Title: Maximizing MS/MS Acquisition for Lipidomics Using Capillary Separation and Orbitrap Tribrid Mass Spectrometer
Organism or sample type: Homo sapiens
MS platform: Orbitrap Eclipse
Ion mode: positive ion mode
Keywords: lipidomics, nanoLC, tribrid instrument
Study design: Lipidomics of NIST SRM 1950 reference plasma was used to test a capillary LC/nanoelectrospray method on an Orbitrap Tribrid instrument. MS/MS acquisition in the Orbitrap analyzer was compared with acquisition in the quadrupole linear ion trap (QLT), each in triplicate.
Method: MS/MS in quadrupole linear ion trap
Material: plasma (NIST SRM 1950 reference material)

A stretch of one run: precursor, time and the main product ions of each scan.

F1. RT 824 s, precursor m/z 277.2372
56.980:42 133.133:7 157.014:7 159.026:19 161.084:25 165.036:24 175.087:9 179.102:17 183.088:9 193.123:8 203.193:7 217.137:7 221.111:36 235.220:100

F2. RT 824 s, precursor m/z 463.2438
73.010:16 91.072:12 119.039:42 123.132:12 141.120:58 151.109:11 166.965:13 202.038:14 355.240:42 356.014:11 358.861:23 360.055:18 360.973:100 431.088:42

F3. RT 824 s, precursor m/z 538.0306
61.975:18 148.997:11 166.914:19 168.972:12 223.040:31 282.975:14 298.997:78 300.181:12 301.109:100 360.936:11 417.005:43 456.857:19 505.103:19 520.163:14

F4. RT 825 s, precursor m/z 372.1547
60.049:20 72.994:11 85.010:100 91.004:33 91.976:10 100.991:10 119.069:10 129.012:24 130.023:9 146.988:44 147.994:14 285.945:21 313.228:24 314.131:15

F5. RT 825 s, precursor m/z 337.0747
56.903:29 81.050:52 84.012:52 84.975:35 87.058:29 95.113:36 99.038:30 101.048:100 143.102:58 202.075:61 226.050:31 245.095:27 282.122:28 310.029:44

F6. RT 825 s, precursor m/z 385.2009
73.067:16 99.027:30 119.047:23 133.106:10 149.049:18 167.050:15 221.044:43 225.062:100 227.033:15 239.073:42 243.941:8 295.045:14 299.055:24 329.015:8

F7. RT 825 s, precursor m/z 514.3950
70.958:12 87.044:5 88.056:31 88.971:28 100.111:100 119.097:33 133.020:43 177.150:11 215.175:7 407.219:7 443.276:10 479.288:8 496.188:9 497.269:14

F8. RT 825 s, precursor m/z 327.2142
57.040:9 67.015:7 85.019:8 95.033:15 98.947:100 109.054:8 153.049:15 161.071:8 175.034:17 215.150:7 233.005:27 250.979:16 271.144:7 309.172:15

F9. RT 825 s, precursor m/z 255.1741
54.996:9 56.935:21 59.988:13 68.969:7 88.057:15 88.972:11 95.099:9 109.058:8 110.066:10 119.069:100 196.136:15 199.014:13 200.028:47 238.061:12

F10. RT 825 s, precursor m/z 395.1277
81.049:20 95.095:23 109.137:15 121.018:42 133.012:58 135.067:21 165.139:13 196.993:39 225.026:63 237.028:13 301.185:30 317.059:14 335.237:100 377.416:20

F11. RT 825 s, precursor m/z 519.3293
133.105:28 148.967:25 167.036:20 213.015:48 220.279:21 241.225:100 263.072:22 264.258:25 298.996:67 301.055:80 301.374:64 333.058:55 501.162:72 502.369:27

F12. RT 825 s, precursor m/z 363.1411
56.975:38 81.010:24 84.064:17 123.108:58 143.099:37 144.954:19 148.972:71 184.142:21 202.088:56 216.183:28 250.950:21 284.781:17 324.240:9 363.145:100

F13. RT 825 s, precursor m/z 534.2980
85.053:5 100.103:11 102.111:100 119.093:14 222.024:5 224.971:4 239.110:6 240.021:5

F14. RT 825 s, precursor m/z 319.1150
56.980:31 99.054:100 109.115:31 123.012:36 133.076:33 149.064:34 164.930:27 175.055:28 259.127:33 273.006:42 277.172:27 283.218:26 291.079:27 301.235:70

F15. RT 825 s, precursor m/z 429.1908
73.089:22 91.097:20 98.983:43 119.106:15 133.059:100 149.026:20 167.025:12 202.971:23 204.107:20 205.073:20 208.882:15 341.066:17 359.031:77 411.253:12

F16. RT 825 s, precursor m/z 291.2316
56.932:44 71.000:20 85.049:41 89.069:19 95.093:24 105.007:23 109.089:35 121.047:100 123.034:39 196.928:33 217.121:19 245.075:18 255.216:35 273.144:40

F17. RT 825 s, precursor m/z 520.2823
86.093:6 88.070:100 104.056:15 184.018:38 502.227:5

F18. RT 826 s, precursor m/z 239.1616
91.056:28 119.044:100 221.085:6

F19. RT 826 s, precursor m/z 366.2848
58.954:23 69.076:20 70.974:21 85.095:24 88.033:100 94.985:22 96.962:20 101.026:56 132.998:31 202.034:19 225.139:23 324.265:20 331.271:27 349.097:43

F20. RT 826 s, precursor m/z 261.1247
71.051:48 99.047:90 112.914:43 136.137:55 160.073:48 161.099:83 162.043:100 180.220:44 202.065:43 225.996:50 232.185:45 244.178:77 244.810:84 246.987:52

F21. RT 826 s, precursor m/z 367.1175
56.936:36 58.951:40 83.084:24 123.055:45 133.134:88 197.014:38 203.033:32 225.914:35 243.979:100 293.169:21 307.245:25 311.087:26 331.198:39 349.174:45

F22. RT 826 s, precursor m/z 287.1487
56.971:30 69.003:64 85.057:29 95.056:31 99.108:78 111.052:58 121.149:28 175.029:47 213.088:44 227.134:34 229.064:32 231.140:28 241.172:26 269.154:100

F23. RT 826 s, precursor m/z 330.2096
57.023:5 67.002:9 80.994:7 91.062:100 95.094:11 97.060:5 99.005:8 112.983:10 149.015:61 164.989:6 193.246:6 217.056:5 241.135:7 295.155:5

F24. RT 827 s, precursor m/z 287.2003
69.013:53 83.021:25 95.076:27 99.031:60 111.133:67 123.029:25 157.113:29 175.050:47 185.148:35 213.038:42 226.989:35 231.112:29 241.133:30 269.161:100

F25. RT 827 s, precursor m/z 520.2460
88.102:100 104.107:23 119.069:7 183.965:49 502.254:5

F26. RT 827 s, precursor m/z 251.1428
56.960:16 58.975:100 91.075:8 95.124:13 99.017:20 105.127:23 107.093:7 119.940:8 133.073:41 148.963:35 167.134:7 191.210:11 218.113:13 233.094:28

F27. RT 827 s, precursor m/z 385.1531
74.019:45 91.067:31 149.065:56 167.040:29 220.873:21 223.063:29 224.961:73 226.132:32 227.027:100 238.987:30 241.118:43 297.004:21 301.088:32 331.089:84

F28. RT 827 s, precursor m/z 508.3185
74.059:48 119.157:16 136.111:9 307.173:34 323.249:8 361.239:23 363.216:35 379.150:100 417.297:8 419.238:18 435.265:73 445.175:18 473.252:14 491.300:41

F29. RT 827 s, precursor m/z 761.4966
335.078:17 449.369:100 450.199:6 743.516:4

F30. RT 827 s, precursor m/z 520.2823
88.107:100 123.076:39 184.069:17 202.074:35 216.084:43 284.343:18 284.788:29 285.168:18 298.045:11 356.803:11 392.209:12 450.752:18 451.226:11 485.134:12

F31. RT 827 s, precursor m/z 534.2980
148.948:19 167.018:12 184.098:4 221.138:6 239.082:6 281.081:14 284.692:5 298.997:100 344.878:10 345.282:4 359.009:11 415.048:38 503.035:9

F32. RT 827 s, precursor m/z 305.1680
57.011:7 80.901:5 88.022:14 99.049:100 145.100:4 164.029:33 165.036:61 166.076:18 199.178:9 200.136:15 218.148:5 244.081:36 259.991:5 288.323:8

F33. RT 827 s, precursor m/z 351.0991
54.943:7 56.911:5 71.034:5 85.030:6 89.051:10 99.049:100 114.990:5 123.089:7 124.065:17 133.007:6 137.945:68 195.097:6 202.063:6 335.220:6

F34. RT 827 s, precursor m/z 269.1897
54.952:30 57.020:11 69.037:15 81.114:10 95.118:9 97.122:5 99.041:100 109.092:12 111.105:5 121.059:5 123.095:11 135.083:5 137.077:5 213.119:5

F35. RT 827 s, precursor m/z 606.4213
89.035:66 121.109:36 133.035:90 149.136:34 209.151:37 221.100:64 225.071:100 239.103:79 264.253:43 295.124:48 299.208:37 335.227:40 419.302:32 590.450:44

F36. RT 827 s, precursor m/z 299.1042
55.006:17 56.984:45 68.992:14 81.016:19 83.062:25 98.891:20 107.055:12 111.129:15 135.122:24 159.097:13 165.089:14 211.070:23 253.160:35 281.115:100

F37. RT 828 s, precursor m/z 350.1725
123.118:14 124.073:28 135.997:100 162.000:5 171.132:8 256.129:6

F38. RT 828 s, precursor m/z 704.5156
71.055:34 83.098:11 89.068:82 99.055:8 117.124:7 131.028:6 133.082:100 177.143:19 179.171:11 184.144:17 213.083:6 273.264:11 386.888:7 686.334:8

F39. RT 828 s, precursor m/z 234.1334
44.985:20 54.939:15 57.049:13 70.960:15 83.089:14 101.018:15 111.083:50 129.103:18 147.092:16 155.072:69 173.063:100 199.040:20 217.069:99 219.115:23

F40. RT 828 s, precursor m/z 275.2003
85.097:5 95.035:6 105.064:100 197.072:52 257.116:12

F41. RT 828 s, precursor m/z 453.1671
109.068:9 111.148:6 119.069:100 123.086:9 133.122:6 135.073:19 210.240:24 227.258:9 241.020:7 379.135:9 393.164:15 399.251:7 417.242:9 435.237:27

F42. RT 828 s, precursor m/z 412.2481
56.963:23 58.924:25 83.011:39 86.986:40 102.008:25 123.050:27 132.992:100 184.118:29 197.950:27 241.085:32 242.022:26 306.201:26 370.158:31 394.204:28

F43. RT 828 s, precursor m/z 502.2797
88.114:100 119.031:24

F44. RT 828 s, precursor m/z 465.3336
90.971:4 123.159:5 141.052:5 142.030:4 184.006:9 241.178:4 360.004:5 360.769:8 361.965:15 385.324:5 432.086:12 447.294:5 448.034:5 465.335:100

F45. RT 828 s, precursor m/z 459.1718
119.048:100 135.021:15 149.037:11 167.001:11 216.163:15 221.070:11 225.059:11 225.989:15 239.105:12 240.033:13 241.157:13 242.226:13 246.139:16 300.070:10

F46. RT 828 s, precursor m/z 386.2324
72.985:23 74.027:95 91.070:44 99.064:22 119.119:24 149.005:29 221.058:30 222.122:39 225.028:83 226.051:100 239.010:37 239.950:49 299.975:33 330.027:21

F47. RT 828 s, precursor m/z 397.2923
56.945:6 85.071:5 119.061:100 133.089:12 135.068:7 145.041:5 233.169:4 379.245:7

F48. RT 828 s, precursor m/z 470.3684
57.043:25 71.086:32 74.105:87 86.992:32 88.107:29 89.098:100 102.116:89 131.034:28 133.025:87 142.059:26 215.180:26 252.154:27 371.273:24 452.353:41

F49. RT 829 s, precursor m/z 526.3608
100.085:100 101.010:14 102.121:43 133.059:16 184.068:14 283.244:13 285.224:21 334.882:18 375.713:58 385.262:13 453.196:24 467.299:14 473.335:43 509.470:17

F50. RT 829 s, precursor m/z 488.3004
74.027:91 88.036:9 102.115:6 119.076:100 121.113:7 127.049:6 133.011:8 135.063:20 159.037:5 184.041:5 327.128:6 397.114:6 415.330:5 470.256:5

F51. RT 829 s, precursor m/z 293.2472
56.996:4 101.035:9 123.064:100 149.016:8 181.049:4 197.068:16 233.126:4 237.125:8

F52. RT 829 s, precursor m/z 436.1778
119.066:100 120.135:64 418.148:5

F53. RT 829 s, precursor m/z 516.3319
84.987:7 102.069:100 119.035:28 135.002:6 184.159:5

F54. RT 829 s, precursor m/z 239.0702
91.049:27 118.981:100 221.092:5

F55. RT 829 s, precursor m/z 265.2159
56.979:73 81.022:38 82.996:39 94.980:77 107.135:46 109.044:37 120.983:44 132.984:100 135.063:63 144.990:37 159.105:61 223.137:99 229.126:42 247.143:37

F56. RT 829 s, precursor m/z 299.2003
55.022:29 57.004:61 68.947:23 81.040:29 83.058:35 109.121:23 111.057:21 123.101:25 133.126:19 135.106:29 253.072:36 255.181:18 281.098:100 283.006:41

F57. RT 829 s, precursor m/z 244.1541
54.911:92 61.996:8 68.960:7 73.032:21 83.027:100 84.910:14 95.037:7 111.976:11 144.109:9 159.966:40 188.055:17 202.142:9 215.926:14 226.038:10

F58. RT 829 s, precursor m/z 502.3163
74.092:14 82.934:9 89.046:10 101.955:10 119.161:100 121.083:10 123.047:11 133.091:13 135.090:15 156.970:11 165.084:9 184.110:12 361.325:21 449.390:10

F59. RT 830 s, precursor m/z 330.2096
83.058:10 95.045:8 96.946:11 98.981:100 165.028:38 175.027:11 187.005:21 222.020:7 227.016:8 240.029:10 255.108:9 269.224:11 273.267:10 311.216:12

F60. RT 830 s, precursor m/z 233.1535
56.956:38 91.012:15 95.041:16 106.988:17 109.123:18 121.022:18 135.068:14 149.088:18 173.087:13 177.136:27 187.019:14 191.039:16 215.248:13 218.181:100

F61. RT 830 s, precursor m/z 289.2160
56.956:58 71.062:23 81.090:22 84.991:54 88.968:35 95.048:27 109.135:44 121.082:100 123.038:84 149.072:32 197.093:32 245.200:24 255.218:34 273.156:43

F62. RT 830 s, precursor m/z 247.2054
56.940:68 95.091:24 107.102:30 115.135:25 121.117:26 123.068:22 131.152:23 135.149:33 149.005:31 159.021:36 177.086:27 201.054:23 219.076:100 228.944:26

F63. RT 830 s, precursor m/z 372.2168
57.038:12 59.961:25 73.005:19 85.006:100 90.978:26 101.107:23 111.001:31 129.046:35 130.004:11 147.090:17 285.034:13 286.021:28 313.255:23 355.943:12

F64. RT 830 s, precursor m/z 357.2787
72.980:64 81.022:60 90.945:72 95.068:81 121.155:49 135.097:60 143.019:41 147.028:48 149.119:65 161.008:40 287.047:100 302.196:43 329.130:41 339.150:63

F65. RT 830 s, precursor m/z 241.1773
54.895:32 56.995:35 81.094:23 94.990:21 102.120:100 105.086:35 113.066:20 123.119:42 143.083:20 145.045:28 173.149:14 187.079:22 202.083:18 225.107:17

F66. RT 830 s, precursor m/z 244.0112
54.935:66 57.005:8 62.006:9 72.910:22 83.045:100 84.889:8 111.983:8 131.976:7 157.947:7 159.934:32 188.063:7 202.120:6 215.960:16 226.092:9

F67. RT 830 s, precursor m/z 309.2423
56.966:51 58.930:100 81.052:14 82.989:19 95.098:15 109.105:23 123.059:50 137.121:12 151.057:9 161.112:9 164.938:10 207.043:28 249.192:12 291.150:16

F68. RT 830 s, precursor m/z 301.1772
57.007:6 95.105:6 133.066:7 158.973:8 185.031:6 187.069:14 215.003:6 241.109:9 242.010:9 244.979:6 255.099:11 271.171:10 283.107:11 301.177:100

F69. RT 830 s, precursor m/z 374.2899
67.032:55 73.049:60 81.093:52 84.896:79 91.016:47 95.100:100 113.057:55 123.001:75 183.970:53 191.149:47 202.113:54 209.220:69 227.132:44 255.094:74

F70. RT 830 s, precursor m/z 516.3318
102.073:100 103.130:25 123.089:25 136.014:17 202.109:43 216.126:11 221.102:16 225.011:30 238.992:29 241.110:57 284.064:13 285.086:16 445.864:15 485.227:13

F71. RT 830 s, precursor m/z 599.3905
88.934:25 102.121:43 123.154:56 128.138:16 133.093:41 184.102:100 202.040:32 216.138:67 287.153:14 298.118:61 302.136:28 385.224:53 416.199:19 581.304:38

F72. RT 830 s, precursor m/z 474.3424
56.970:35 59.993:34 88.995:76 119.027:77 121.044:37 133.126:100 135.037:28 164.979:45 216.109:26 219.111:28 263.174:53 359.171:87 457.152:31 457.469:36

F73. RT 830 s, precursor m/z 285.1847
57.023:83 69.009:55 84.071:56 85.036:64 88.093:56 95.118:72 99.088:100 109.126:57 142.028:66 143.128:59 159.957:55 225.137:56 267.273:56 268.839:60

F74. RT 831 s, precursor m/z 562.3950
89.033:98 119.044:55 121.005:24 133.123:100 134.052:29 149.196:19 177.072:27 220.124:29 263.117:42 264.115:35 415.375:22 485.307:20 503.205:20 546.239:33

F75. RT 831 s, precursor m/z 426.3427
71.011:21 85.031:19 88.060:22 88.975:59 98.994:16 101.013:54 101.995:16 123.071:15 133.109:29 169.102:16 177.173:17 228.993:100 271.051:81 349.167:45

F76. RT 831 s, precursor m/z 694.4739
87.073:16 89.032:60 94.950:17 133.146:100 176.792:25 177.163:29 219.253:47 241.152:26 263.311:48 299.117:27 539.439:24 634.238:19 676.255:27 677.360:46

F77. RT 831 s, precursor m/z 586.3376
111.114:7 119.111:100 120.147:33 128.991:5 142.097:5 154.964:6 173.111:16 251.241:4 552.411:5 568.889:4 569.190:6 570.144:12

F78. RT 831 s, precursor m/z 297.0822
57.042:74 81.006:45 93.058:44 97.035:49 99.021:43 133.004:73 134.092:56 140.003:40 226.075:50 227.067:82 228.055:94 280.312:51 282.039:100 284.052:87

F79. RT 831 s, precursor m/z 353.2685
56.955:16 71.027:11 95.120:10 99.036:18 100.065:9 119.085:16 123.083:11 133.029:12 137.075:10 241.046:9 279.223:11 297.180:100 317.234:8 335.214:20

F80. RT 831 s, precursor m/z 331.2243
57.001:15 81.036:17 91.106:37 92.004:22 98.955:100 108.062:35 121.153:12 135.037:14 147.121:15 148.976:24 149.999:13 189.076:13 228.985:22 271.038:33

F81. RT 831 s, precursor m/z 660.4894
71.076:25 73.032:7 85.072:43 89.088:100 116.996:16 131.002:7 133.111:87 141.166:6 176.999:37 229.257:9 273.123:11 503.390:7 643.276:6 643.611:9

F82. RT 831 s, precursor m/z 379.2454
56.950:74 71.027:65 80.998:25 89.041:100 95.081:32 109.133:31 123.065:26 133.084:57 165.031:25 250.930:59 305.154:42 319.169:90 343.215:26 361.203:54

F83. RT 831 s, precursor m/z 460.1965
119.084:100 133.114:23 135.034:15 149.004:14 167.011:15 216.144:16 225.080:14 226.028:16 239.078:11 240.095:14 241.159:23 246.148:18 299.069:11 300.012:10

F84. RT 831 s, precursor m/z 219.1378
54.900:8 55.893:5 83.020:11 84.024:6 100.011:100 101.086:8 111.078:14 111.946:25 130.001:5 154.996:8 155.989:30 160.051:7 174.001:14 200.058:5

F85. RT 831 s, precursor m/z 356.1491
73.045:61 74.070:21 90.961:57 249.119:18 284.917:21 285.221:19 286.022:81 300.194:20 300.941:30 301.297:53 310.195:100 311.141:34 319.224:20 328.156:93

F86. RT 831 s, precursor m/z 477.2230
119.034:56 148.935:46 167.042:41 221.094:61 222.012:50 225.005:65 226.056:53 239.042:72 239.992:77 295.043:32 296.035:68 299.180:49 299.995:67 370.150:100

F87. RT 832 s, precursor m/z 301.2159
56.975:38 95.005:37 105.051:31 112.994:46 133.077:31 173.075:42 185.074:33 187.162:52 216.036:28 241.163:46 241.993:80 255.043:36 271.232:48 283.287:100

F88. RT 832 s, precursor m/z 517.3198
102.129:100 103.118:31 119.114:26 120.155:20 123.127:24 135.988:23 202.102:44 216.061:15 225.020:17 239.135:26 241.194:63 284.777:36 330.980:14 368.271:15

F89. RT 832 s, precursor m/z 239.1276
91.038:24 119.110:100 221.055:5

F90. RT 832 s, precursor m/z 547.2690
89.076:6 119.109:100 122.991:6 130.056:8 132.994:35 135.050:17 136.037:9 216.019:5 241.066:9 329.242:7 411.488:6 445.168:5 510.778:5 529.513:7

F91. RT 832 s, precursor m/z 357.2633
57.008:51 72.970:71 80.990:59 91.043:86 94.983:81 121.042:71 123.095:63 135.064:66 149.059:67 160.999:60 215.112:70 247.181:76 287.037:100 339.304:95
